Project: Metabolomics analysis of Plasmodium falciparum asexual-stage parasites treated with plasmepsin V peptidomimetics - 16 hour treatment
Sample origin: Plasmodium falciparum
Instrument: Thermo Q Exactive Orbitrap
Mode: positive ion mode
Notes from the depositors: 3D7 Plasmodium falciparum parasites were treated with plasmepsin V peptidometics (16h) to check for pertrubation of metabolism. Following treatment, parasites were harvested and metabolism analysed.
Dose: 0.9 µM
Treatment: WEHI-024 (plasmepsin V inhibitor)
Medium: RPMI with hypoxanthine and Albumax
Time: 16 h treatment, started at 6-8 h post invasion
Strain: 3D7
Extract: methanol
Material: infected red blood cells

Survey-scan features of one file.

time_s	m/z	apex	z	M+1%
1288	340.191	3.3e4	-	-
1288	453.410	3.1e4	-	-
1291	498.401	6.5e4	-	-
1294	252.163	2.8e5	2	26
1294	123.594	7.9e4	-	-
1296	340.191	3.3e4	-	-
1305	97.991	2.3e5	-	-
1315	337.899	9.6e4	-	-
1316	354.925	5.2e4	-	-
1320	247.166	4.3e4	-	-
1321	211.036	3.7e4	-	-
1322	115.086	2.8e5	1	7
1322	212.071	6.7e4	1	7
1322	155.079	6.4e4	-	-
1322	230.081	5.4e4	-	-
1324	319.879	3.7e4	-	-
1325	360.906	3.6e4	-	-
1325	337.892	3.4e4	-	-
1326	274.959	6.9e4	-	-
1326	262.888	5.4e4	-	-
1344	266.966	6.2e4	-	-
1357	244.097	3.4e4	-	-
1358	225.052	3.5e4	-	-
1360	130.086	1.9e5	1	8
1360	169.095	7.6e4	-	-
1360	272.233	4.7e4	-	-
1361	226.086	6.4e4	-	-
1408	344.955	3.4e4	-	-
1429	211.108	3.2e4	-	-
1433	212.087	4.5e4	-	-
1436	227.677	3.2e4	-	-
1444	176.116	6.3e4	-	-
1446	175.103	3.9e4	-	-
1447	175.106	3.5e4	-	-
1448	175.094	4.7e4	-	-
1448	175.147	4.2e4	-	-
1448	254.092	3.8e4	-	-
1468	212.087	4.4e4	-	-
1505	340.261	6.5e4	2	61
1511	212.087	3.9e4	-	-
